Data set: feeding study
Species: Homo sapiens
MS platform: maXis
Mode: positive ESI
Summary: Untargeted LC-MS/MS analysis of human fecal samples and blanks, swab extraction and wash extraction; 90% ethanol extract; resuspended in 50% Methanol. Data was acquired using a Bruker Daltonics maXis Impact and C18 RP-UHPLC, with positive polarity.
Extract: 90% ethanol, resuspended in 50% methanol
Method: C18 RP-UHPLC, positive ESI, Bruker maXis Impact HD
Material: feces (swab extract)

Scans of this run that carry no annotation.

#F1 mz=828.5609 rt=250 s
87.0484		8
89.0643		45
103.0443		16
131.0770		10
133.0928		100
134.0965		7
175.1060		11
177.1215		48
221.1501		12
425.2455		14
425.7476		6
811.5326		18
812.5364		8
828.5596		26

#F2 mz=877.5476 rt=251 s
89.0644		1
133.0932		1
447.2603		5
447.7623		2
448.2634		1
877.5480		100

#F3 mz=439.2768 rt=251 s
73.0326		6
80.0587		5
87.0489		7
89.0645		88
102.0733		9
124.0871		7
131.0771		6
133.0932		100
134.0968		6
144.0847		15
166.0986		6
177.1218		48
178.1252		5
221.1511		11

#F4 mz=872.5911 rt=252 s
87.0488		7
89.0646		39
131.0775		10
133.0932		100
134.0966		7
175.1063		11
177.1220		50
221.1507		13
265.1792		7
447.2603		53
447.7623		21
855.5644		25
856.5671		12
872.5915		43

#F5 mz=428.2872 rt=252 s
73.0325		31
80.0590		15
87.0487		13
89.0647		100
90.0681		5
102.0733		25
124.0877		16
133.0933		72
134.0966		5
177.1222		18

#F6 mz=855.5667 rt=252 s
87.0489		9
89.0647		47
131.0776		9
133.0934		100
134.0968		7
175.1066		10
177.1222		45
178.1258		5
221.1510		9
265.1801		5
855.5648		5

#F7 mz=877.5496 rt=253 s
89.0649		1
133.0933		1
447.2604		1
447.7638		1
877.5489		100

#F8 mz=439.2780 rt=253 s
73.0325		9
80.0590		6
87.0486		8
89.0646		97
102.0726		13
124.0871		11
131.0769		7
133.0932		100
134.0971		7
144.0842		14
166.0978		7
177.1224		58
221.1524		11
391.2166		6

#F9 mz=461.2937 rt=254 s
73.0326		5
87.0492		7
89.0650		86
90.0688		5
102.0735		10
124.0882		9
131.0778		7
133.0939		100
134.0972		6
144.0855		19
166.0992		7
177.1229		53
178.1270		5
221.1518		12

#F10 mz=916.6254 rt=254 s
87.0491		9
89.0649		45
131.0780		11
133.0939		100
134.0974		7
175.1070		11
177.1229		50
221.1518		13
265.1810		6
469.2772		43
469.7793		19
899.5973		23
900.6006		9
916.6245		44

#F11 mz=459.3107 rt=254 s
73.0326		11
80.0591		8
87.0493		13
89.0650		100
102.0736		19
103.0449		21
124.0881		12
131.0779		8
133.0938		98
134.0967		6
144.0851		13
166.0991		5
177.1229		44
221.1520		10

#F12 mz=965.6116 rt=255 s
89.0650		1
133.0940		2
177.1230		1
491.2921		5
491.7937		3
492.2954		1
961.6585		1
962.6605		1
965.6115		100

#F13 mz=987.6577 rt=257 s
87.0494		10
89.0651		41
131.0782		11
133.0941		100
134.0976		7
175.1074		12
177.1231		50
178.1266		5
219.1365		5
221.1521		12
265.1812		6
309.2099		5
353.2394		4
987.6564		11

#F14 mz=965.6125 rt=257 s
89.0653		1
133.0940		2
177.1227		1
491.2922		1
491.7941		1
513.3058		1
961.6556		1
965.6114		100

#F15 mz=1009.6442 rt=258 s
89.0653		1
133.0945		2
177.1236		1
513.3088		4
513.8109		2
514.3121		1
1005.6906		1
1006.6956		1
1009.6438		100

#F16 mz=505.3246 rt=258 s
73.0334		5
80.0596		5
87.0498		8
89.0654		80
102.0742		12
124.0884		8
131.0787		7
133.0943		100
134.0981		8
144.0862		22
166.1008		8
177.1237		50
178.1278		6
221.1533		11

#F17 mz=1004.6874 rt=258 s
87.0494		10
89.0653		42
103.0456		8
131.0788		12
133.0944		100
175.1075		12
177.1237		53
221.1531		14
265.1827		8
513.3086		17
513.8107		9
987.6594		18
988.6636		10
1004.6880		53

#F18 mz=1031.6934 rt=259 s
87.0499		10
89.0656		42
131.0790		12
133.0948		100
134.0983		7
175.1083		13
177.1241		51
178.1276		5
219.1377		6
221.1535		12
265.1829		6
309.2117		5
353.2414		4
1031.6912		10

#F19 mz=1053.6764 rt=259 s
89.0658		1
133.0948		2
177.1241		1
535.3243		5
535.8259		3
536.3272		1
1049.7228		1
1050.7251		1
1053.6759		100

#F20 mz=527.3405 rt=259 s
87.0497		7
89.0657		75
90.0689		4
102.0744		9
124.0885		7
131.0792		6
133.0948		100
134.0981		8
144.0863		23
155.1098		4
166.1012		10
177.1241		52
178.1281		5
221.1536		14

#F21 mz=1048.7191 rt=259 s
87.0500		10
89.0656		44
131.0791		11
133.0948		100
134.0985		7
175.1082		12
177.1242		54
221.1530		15
265.1824		8
535.3238		28
535.8257		14
1031.6920		18
1032.6932		9
1048.7192		53

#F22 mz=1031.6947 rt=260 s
87.0499		10
89.0658		40
131.0793		11
133.0950		100
134.0987		7
175.1087		13
177.1244		50
178.1278		5
219.1380		5
221.1539		13
265.1833		7
309.2128		6
353.2418		5
1031.6930		10

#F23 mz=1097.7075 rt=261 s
89.0657		1
133.0950		2
177.1243		1
557.3398		5
557.8408		3
558.3431		1
1093.7521		1
1094.7548		1
1097.7062		100

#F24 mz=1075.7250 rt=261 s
87.0500		10
89.0659		41
131.0793		12
133.0951		100
134.0987		6
175.1091		13
177.1247		51
178.1281		5
219.1380		6
221.1540		13
265.1833		7
309.2131		6
353.2420		5
1075.7235		10

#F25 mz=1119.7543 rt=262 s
87.0501		11
89.0659		40
131.0794		12
133.0952		100
134.0986		7
175.1088		14
177.1246		52
178.1282		5
219.1384		7
221.1542		13
265.1833		7
309.2128		6
353.2420		5
1119.7529		11

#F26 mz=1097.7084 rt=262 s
89.0660		1
133.0953		2
177.1245		1
557.3406		2
557.8429		1
579.3527		1
579.8559		1
1093.7542		1
1094.7567		1
1097.7076		100

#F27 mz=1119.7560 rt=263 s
87.0500		11
89.0659		41
131.0794		12
133.0952		100
134.0989		7
175.1090		14
177.1247		52
178.1282		5
219.1383		6
221.1542		12
265.1837		7
309.2132		6
353.2426		5
1119.7535		10

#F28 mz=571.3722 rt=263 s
87.0499		6
89.0659		68
102.0746		8
124.0892		7
131.0795		6
133.0952		100
134.0987		7
144.0869		31
155.1094		5
166.1016		17
177.1248		56
178.1280		5
188.1158		7
221.1544		16

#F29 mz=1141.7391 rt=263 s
89.0661		1
133.0953		3
177.1245		1
579.3549		2
579.8563		1
601.3682		1
601.8714		1
1137.7852		1
1138.7885		1
1141.7378		100

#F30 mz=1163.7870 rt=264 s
87.0502		11
89.0661		39
131.0797		13
133.0955		100
134.0990		7
175.1093		15
177.1250		53
178.1284		5
219.1390		7
221.1545		13
265.1840		7
309.2136		6
353.2431		5
1163.7844		10

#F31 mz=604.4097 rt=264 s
73.0336		8
80.0602		10
87.0504		10
89.0661		57
102.0748		24
124.0895		26
131.0796		6
133.0954		100
134.0990		6
146.1043		10
155.1102		13
177.1251		35
221.1546		5

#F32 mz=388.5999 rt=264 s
73.0337		55
80.0603		17
87.0503		16
89.0660		100
90.0697		6
102.0748		28
124.0893		15
133.0955		74
134.0999		4
177.1251		20

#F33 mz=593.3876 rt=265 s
87.0502		7
89.0661		65
102.0749		8
124.0894		8
131.0795		7
133.0954		100
134.0990		7
144.0874		33
155.1104		5
166.1019		17
177.1251		55
178.1281		5
188.1168		8
221.1541		16

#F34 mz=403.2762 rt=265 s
73.0336		49
80.0602		19
87.0502		16
89.0660		100
90.0696		5
102.0748		25
124.0893		16
133.0954		69
134.0988		5
177.1250		19

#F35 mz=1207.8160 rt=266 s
87.0503		12
89.0660		39
131.0796		13
133.0954		100
134.0989		6
175.1092		15
177.1249		53
178.1284		5
219.1384		7
221.1544		14
265.1839		7
309.2135		6
353.2431		5
1207.8126		10

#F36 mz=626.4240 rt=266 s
73.0336		7
80.0602		9
87.0503		10
89.0660		57
102.0748		24
124.0894		25
131.0796		6
133.0954		100
134.0989		7
146.1042		11
155.1101		13
175.1091		4
177.1249		36
221.1544		5

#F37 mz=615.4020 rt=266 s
87.0507		7
89.0660		60
102.0749		8
124.0894		9
131.0793		7
133.0954		100
134.0989		7
144.0872		36
155.1101		6
166.1021		20
177.1249		55
178.1283		5
188.1165		8
221.1540		17

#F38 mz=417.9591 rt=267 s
73.0347		45
80.0614		19
87.0517		16
89.0674		100
90.0709		5
102.0764		29
111.0826		5
124.0914		18
133.0973		79
134.1007		5
177.1276		20

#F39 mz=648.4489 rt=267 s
73.0347		7
80.0614		8
87.0516		10
89.0674		54
102.0763		22
124.0913		25
131.0815		6
133.0974		100
134.1009		6
146.1063		11
155.1124		14
175.1115		5
177.1275		38
221.1576		6

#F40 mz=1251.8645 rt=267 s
87.0516		12
89.0673		41
131.0815		13
133.0974		100
134.1011		7
175.1118		15
177.1276		54
178.1310		5
219.1418		8
221.1580		14
265.1877		8
309.2182		6
353.2482		6
1251.8627		10

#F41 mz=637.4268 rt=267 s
87.0516		7
89.0673		57
102.0766		8
124.0914		7
131.0816		6
133.0974		100
134.1007		8
144.0893		33
155.1127		6
166.1046		20
177.1276		53
178.1315		6
188.1193		8
221.1580		16

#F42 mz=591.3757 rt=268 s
343.1994		100
344.2024		60
345.2054		7
466.2794		20
467.2858		19
468.2906		6
591.3757		36

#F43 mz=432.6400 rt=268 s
73.0353		45
80.0622		22
87.0523		16
89.0682		100
90.0718		6
102.0772		33
124.0924		23
131.0828		5
133.0987		93
134.1022		7
146.1079		5
177.1295		24

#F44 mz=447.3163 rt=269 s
73.0355		40
80.0622		20
87.0525		16
89.0683		100
90.0715		5
102.0773		35
111.0838		5
124.0926		26
131.0826		5
133.0987		99
134.1026		7
146.1078		7
155.1140		5
177.1294		27

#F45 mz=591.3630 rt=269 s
343.1919		100
344.1949		51
345.1977		6
466.2691		16
467.2757		15
468.2805		4
591.3627		33

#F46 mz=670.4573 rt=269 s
73.0338		6
80.0604		9
87.0505		11
89.0663		56
102.0751		24
124.0898		26
131.0798		6
133.0959		100
134.0993		7
146.1047		11
155.1107		14
175.1096		5
177.1255		38
221.1551		6

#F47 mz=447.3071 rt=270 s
73.0338		43
80.0604		22
87.0505		16
89.0663		100
90.0695		5
102.0750		37
111.0811		5
124.0897		26
131.0798		4
133.0958		96
134.0993		6
146.1049		5
155.1106		4
177.1254		24

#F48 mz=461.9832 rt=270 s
73.0339		37
80.0605		21
87.0506		17
89.0663		99
90.0695		5
102.0751		37
111.0811		5
124.0899		27
131.0797		5
133.0958		100
134.0995		7
146.1046		7
155.1107		5
177.1255		29

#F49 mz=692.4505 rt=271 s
73.0315		7
80.0581		8
87.0478		12
89.0636		57
102.0719		21
124.0860		23
131.0759		6
133.0917		100
134.0954		6
146.1001		11
155.1059		14
177.1201		38
221.1480		7
689.4089		5

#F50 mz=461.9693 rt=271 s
73.0316		38
80.0579		21
87.0475		16
89.0636		100
90.0665		5
102.0720		36
111.0774		5
124.0861		26
131.0761		5
133.0917		98
134.0954		6
146.1003		7
155.1062		5
177.1198		25

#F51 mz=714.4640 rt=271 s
80.0581		8
87.0479		11
89.0635		52
102.0719		21
124.0860		23
131.0760		7
133.0917		100
134.0949		6
146.1002		12
155.1058		16
175.1043		6
177.1199		42
221.1482		8
711.4244		8

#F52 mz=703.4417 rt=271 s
87.0477		7
89.0635		57
102.0720		6
124.0859		7
131.0759		7
133.0917		100
134.0952		7
144.0831		34
155.1062		6
166.0971		22
175.1042		6
177.1200		54
188.1113		12
221.1484		16

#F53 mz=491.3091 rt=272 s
73.0297		35
80.0559		20
87.0457		16
89.0613		99
90.0648		5
102.0694		36
111.0749		4
124.0829		28
131.0726		5
133.0884		100
134.0918		7
146.0966		8
155.1020		6
177.1156		28

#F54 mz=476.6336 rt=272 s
73.0298		36
80.0560		22
87.0457		16
89.0614		96
90.0648		5
102.0694		36
111.0748		5
124.0829		28
131.0729		5
133.0884		100
134.0915		7
146.0968		7
155.1021		5
177.1156		31

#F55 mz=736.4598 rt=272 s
80.0562		6
87.0457		11
89.0613		53
102.0694		19
124.0830		22
131.0726		7
133.0884		100
134.0918		7
146.0966		12
155.1022		15
177.1157		44
221.1426		9
733.4205		9
733.9226		7

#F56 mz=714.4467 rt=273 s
73.0295		5
80.0560		7
87.0457		11
89.0613		56
102.0696		22
124.0830		26
131.0727		6
133.0885		100
134.0921		6
146.0966		12
155.1020		16
175.0998		6
177.1157		41
221.1429		7

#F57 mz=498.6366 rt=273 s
73.0297		18
80.0560		13
87.0457		12
89.0614		79
102.0696		28
124.0829		27
133.0883		100
144.0797		12
146.0962		11
177.1156		45
221.1432		9
393.2180		10
437.2448		10
481.2712		9

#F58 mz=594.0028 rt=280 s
73.0253		15
80.0511		17
87.0404		12
89.0559		67
102.0631		37
117.0860		5
124.0753		32
131.0644		6
133.0802		100
134.0834		7
146.0877		13
155.0926		11
177.1047		34
343.1518		12

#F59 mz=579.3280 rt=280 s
73.0254		18
80.0510		18
87.0403		14
89.0559		74
102.0633		39
124.0754		36
131.0649		6
133.0802		100
134.0838		6
146.0880		11
155.0924		11
177.1048		31
221.1290		4
452.2946		12

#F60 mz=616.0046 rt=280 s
73.0254		8
80.0511		10
87.0403		12
89.0558		64
102.0631		25
124.0753		28
133.0803		100
134.0837		7
144.0706		20
146.0877		15
155.0924		9
166.0832		10
177.1047		47
221.1290		12

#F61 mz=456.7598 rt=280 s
73.0252		54
80.0508		23
87.0404		21
89.0559		100
90.0587		5
102.0630		36
111.0676		6
124.0752		28
133.0803		97
134.0827		6
146.0880		8
155.0928		6
177.1046		28
454.2997		12

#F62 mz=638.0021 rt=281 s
73.0223		14
80.0477		14
87.0369		14
89.0523		67
102.0592		34
117.0812		4
124.0705		34
131.0592		5
133.0750		100
134.0783		6
146.0816		15
155.0863		13
177.0976		36
221.1204		6

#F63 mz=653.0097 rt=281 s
73.0224		12
80.0479		12
87.0369		13
89.0523		59
102.0591		30
117.0814		5
124.0704		34
131.0593		6
133.0749		100
134.0784		7
146.0817		15
155.0865		13
177.0976		39
221.1205		6

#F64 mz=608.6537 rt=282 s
73.0223		6
80.0479		8
87.0368		7
89.0523		31
102.0590		17
124.0692		21
133.0749		44
146.0817		7
155.0865		6
177.0978		16
180.0872		100
181.0904		11
303.1459		59
304.1493		10

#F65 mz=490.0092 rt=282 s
73.0222		39
80.0477		23
87.0369		20
89.0523		100
90.0554		5
102.0591		39
111.0638		5
124.0704		32
131.0594		6
133.0748		99
134.0778		6
146.0819		9
155.0863		5
177.0976		34

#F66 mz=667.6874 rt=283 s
73.0227		11
80.0482		13
87.0372		13
89.0526		60
102.0595		32
117.0815		5
124.0708		31
131.0601		6
133.0755		100
134.0788		7
146.0823		14
155.0870		13
177.0984		39
221.1212		6

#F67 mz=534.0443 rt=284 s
73.0239		34
80.0495		21
87.0388		18
89.0543		92
90.0575		5
102.0614		39
111.0659		5
124.0731		33
131.0623		6
133.0778		100
134.0813		7
146.0852		11
155.0896		8
177.1018		31

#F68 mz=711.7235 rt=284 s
73.0240		9
80.0498		11
87.0388		12
89.0542		56
102.0613		30
117.0841		5
124.0732		33
131.0620		7
133.0779		100
134.0811		7
146.0851		18
155.0896		15
177.1017		40
221.1251		7

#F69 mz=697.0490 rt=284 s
73.0240		10
80.0497		12
87.0388		13
89.0543		56
102.0615		30
117.0841		6
124.0731		32
131.0621		7
133.0779		100
134.0811		6
146.0850		16
155.0900		15
177.1017		40
221.1254		7

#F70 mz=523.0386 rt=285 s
73.0240		35
80.0496		22
87.0387		20
89.0544		88
102.0613		41
111.0663		5
124.0732		32
131.0621		6
133.0779		100
134.0809		7
146.0850		11
155.0902		6
177.1016		30

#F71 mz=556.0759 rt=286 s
73.0265		25
80.0525		18
87.0418		16
89.0574		77
102.0648		40
111.0695		4
124.0773		36
131.0668		6
133.0825		100
134.0858		6
146.0903		13
155.0951		9
177.1077		34
221.1330		4

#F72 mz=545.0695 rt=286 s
73.0265		28
80.0523		21
87.0418		18
89.0574		82
102.0649		38
111.0701		5
117.0884		5
124.0774		35
131.0667		5
133.0824		100
134.0859		6
146.0900		13
155.0954		7
177.1077		33

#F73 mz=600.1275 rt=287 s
73.0298		21
80.0560		16
87.0457		15
89.0614		69
102.0695		38
117.0933		5
124.0830		37
131.0726		6
133.0885		100
134.0919		6
146.0967		15
155.1021		11
177.1158		35
221.1430		5

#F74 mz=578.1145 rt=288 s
73.0299		23
80.0560		19
87.0458		16
89.0614		76
102.0695		42
111.0749		5
124.0831		38
131.0727		5
133.0885		100
134.0919		8
146.0966		15
155.1022		10
177.1157		35
221.1432		5

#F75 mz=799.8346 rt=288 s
73.0298		6
80.0560		9
87.0457		13
89.0614		51
102.0694		27
117.0932		7
124.0829		30
131.0725		8
133.0885		100
134.0919		6
146.0965		19
155.1021		16
177.1157		43
221.1431		10

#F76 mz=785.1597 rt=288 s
73.0298		7
80.0559		9
87.0457		12
89.0615		52
102.0695		27
124.0830		32
131.0725		7
133.0886		100
134.0916		7
146.0965		18
155.1022		15
177.1157		42
199.1296		6
221.1432		9

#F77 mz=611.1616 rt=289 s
73.0330		18
80.0595		19
87.0495		15
89.0653		70
102.0739		40
117.0981		5
124.0883		38
131.0784		6
133.0943		100
134.0976		6
146.1030		16
155.1088		11
177.1235		36
180.1130		6

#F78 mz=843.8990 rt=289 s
80.0594		8
87.0494		12
89.0652		49
102.0738		24
117.0983		7
124.0883		31
131.0784		8
133.0942		100
146.1031		19
155.1087		17
168.1174		7
175.1075		8
177.1235		46
221.1527		11

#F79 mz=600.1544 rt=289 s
73.0331		20
80.0594		20
87.0496		15
89.0653		76
102.0740		43
111.0798		6
124.0883		38
131.0784		6
133.0942		100
134.0978		6
146.1029		14
155.1090		9
177.1234		36
221.1524		6

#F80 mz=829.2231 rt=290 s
73.0327		8
80.0593		10
87.0495		13
89.0653		52
102.0738		26
117.0982		8
124.0884		34
131.0783		8
133.0942		100
146.1031		18
155.1088		16
168.1177		8
177.1234		46
221.1524		10

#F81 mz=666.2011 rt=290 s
73.0334		17
80.0598		16
87.0499		16
89.0657		67
102.0744		37
117.0989		6
124.0891		38
131.0790		7
133.0949		100
134.0985		6
146.1038		17
155.1097		13
177.1243		37
221.1539		5

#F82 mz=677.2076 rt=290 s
73.0333		14
80.0599		14
87.0499		14
89.0657		61
102.0744		35
117.0990		6
124.0891		38
131.0792		7
133.0949		100
134.0986		7
146.1038		18
155.1097		13
177.1244		38
221.1538		6

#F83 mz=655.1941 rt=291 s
73.0334		15
80.0599		15
87.0499		15
89.0657		65
102.0744		39
117.0990		6
124.0891		40
131.0790		7
133.0950		100
134.0983		6
146.1038		17
155.1098		13
177.1245		36
221.1532		6

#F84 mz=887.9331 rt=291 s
80.0598		8
87.0500		13
89.0658		47
102.0744		22
117.0990		7
124.0891		29
131.0791		9
133.0950		100
146.1037		19
155.1096		17
168.1186		7
175.1085		8
177.1244		48
221.1537		12

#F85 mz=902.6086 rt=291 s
87.0499		12
89.0658		48
102.0745		21
117.0991		8
124.0891		29
131.0791		9
133.0950		100
146.1039		21
155.1097		16
168.1185		8
175.1083		8
177.1244		49
199.1392		8
221.1537		12

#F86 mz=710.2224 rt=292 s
73.0324		14
80.0590		13
87.0490		15
89.0647		61
102.0732		34
117.0975		6
124.0876		38
131.0776		7
133.0933		100
134.0967		7
146.1020		19
155.1079		14
177.1223		39
221.1509		7

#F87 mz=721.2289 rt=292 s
73.0325		12
80.0589		12
87.0489		13
89.0647		56
102.0732		33
117.0976		6
124.0875		38
131.0776		7
133.0934		100
134.0967		7
146.1020		20
155.1079		14
177.1221		40
221.1511		7

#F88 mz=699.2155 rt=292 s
73.0324		13
80.0590		14
87.0490		15
89.0646		59
102.0732		35
117.0975		6
124.0877		40
131.0776		6
133.0932		100
134.0967		6
146.1021		19
155.1079		15
177.1222		37
221.1508		7

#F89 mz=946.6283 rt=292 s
87.0489		13
89.0647		46
102.0732		20
117.0975		8
124.0876		28
131.0776		9
133.0934		100
146.1020		20
155.1079		16
168.1165		8
175.1064		9
177.1223		50
199.1369		7
221.1511		13

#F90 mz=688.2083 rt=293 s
73.0326		15
80.0588		15
87.0486		15
89.0647		60
102.0732		37
124.0876		41
131.0772		6
133.0934		100
134.0968		6
146.1021		21
155.1074		14
168.1164		5
177.1223		36
221.1512		6

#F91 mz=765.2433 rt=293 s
73.0311		11
80.0573		12
87.0472		15
89.0629		59
102.0712		33
117.0952		7
124.0851		38
131.0750		8
133.0907		100
134.0943		6
146.0992		21
155.1048		15
177.1188		41
221.1465		8
